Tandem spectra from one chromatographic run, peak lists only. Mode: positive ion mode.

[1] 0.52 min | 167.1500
mz;rel. int. (%)
167.1536;37
143.9962;8
125.9857;3
120.9803;16
102.9698;26
84.9594;100

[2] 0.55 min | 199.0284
mz;rel. int. (%)
180.9009;2
176.0126;32
158.0022;54
148.0179;2
134.9717;3
125.0020;100
116.9616;2
106.9915;46
97.0072;19
78.9969;4

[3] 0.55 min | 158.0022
mz;rel. int. (%)
158.0020;3
148.0177;2
125.0019;100
116.9612;2
111.9678;6
106.9914;60
97.0072;46
78.9968;14

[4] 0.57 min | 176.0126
mz;rel. int. (%)
176.0126;16
166.0284;2
158.0022;26
148.0178;5
130.0073;2
125.0020;100
106.9915;44
97.0072;27
78.9968;5

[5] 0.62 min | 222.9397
mz;rel. int. (%)
222.9396;6
206.0833;18
205.0981;9
199.9963;3
199.8832;3
187.0890;22
181.9021;30
138.0573;6
120.0471;8
86.0598;100

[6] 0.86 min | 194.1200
mz;rel. int. (%)
194.1178;100
176.1073;1
176.0692;3
148.0751;2
135.0435;48
107.0487;4
85.0282;1

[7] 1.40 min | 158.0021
mz;rel. int. (%)
158.0024;2
140.0696;2
130.0072;2
125.0020;100
112.0753;2
111.9678;3
106.9915;50
98.0597;3
97.0072;45
78.9969;8

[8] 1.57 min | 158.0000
mz;rel. int. (%)
140.0701;3
125.0020;100
112.0752;3
106.9915;54
98.0597;6
97.0072;45
78.9969;11

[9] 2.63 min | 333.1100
mz;rel. int. (%)
333.1133;100
316.1087;1
315.1324;6
315.0967;3
301.1165;4
298.0976;1
289.1159;1
287.1065;1
287.0548;1
275.1087;25
259.1043;1
217.1046;1
175.9449;1
137.0598;1
130.1588;1
128.1065;1
116.0703;1

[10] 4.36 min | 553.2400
mz;rel. int. (%)
553.2445;100
495.2400;30
437.2345;10
231.2003;1
208.0228;1
153.0534;2
125.0590;1
119.0844;1

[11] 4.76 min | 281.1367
mz;rel. int. (%)
281.1355;100
263.1266;62
263.0900;24
263.0538;16
249.0393;17
245.1161;40
235.1315;37
235.0953;22
231.1007;17
222.0748;31
221.1140;26
221.0794;54
221.0443;25
219.1370;49
217.1215;52
207.1001;17
207.0644;18
203.1054;37
203.0695;30
199.1115;17
193.0849;26
189.1257;17
189.0900;26
179.0693;16
175.1107;30
175.0746;31
163.0746;18
161.0961;26
161.0588;29
159.0798;16
147.0797;20
133.1003;22
131.0848;17
119.0852;16
107.0850;16
99.0437;16

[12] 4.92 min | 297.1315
mz;rel. int. (%)
279.1578;36
279.1208;75
265.0693;29
261.1461;32
261.1111;50
251.1254;45
247.0955;36
237.1105;47
237.0739;32
233.1166;48
219.1007;100
219.0654;51
205.1219;38
205.0851;44
205.0495;36
201.0903;41
191.1059;82
191.0694;31
187.1102;30
177.0904;59
177.0541;30
173.0951;46
165.0905;33
163.0749;37
161.0955;32
159.1161;33
159.0800;30
149.0957;37
137.0593;31
135.0798;36
125.0592;30
121.0645;35
119.0849;29
109.0644;37
99.0437;36
93.0695;29

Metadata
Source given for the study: environmental samples
Instrument: Q Exactive
Preparation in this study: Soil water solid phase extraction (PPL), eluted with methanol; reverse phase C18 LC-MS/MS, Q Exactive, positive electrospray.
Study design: Non-targeted LC-MS/MS of dissolved organic matter extracted from Amazon rain-forest soil water. Samples appear to be taken at several sites, replicate plots and depths or times, alongside blanks and QC runs.
Extract: solid phase extraction (PPL), methanol
Material: soil dissolved organic matter
Method: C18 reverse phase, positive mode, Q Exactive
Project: Soil DOM
Keywords: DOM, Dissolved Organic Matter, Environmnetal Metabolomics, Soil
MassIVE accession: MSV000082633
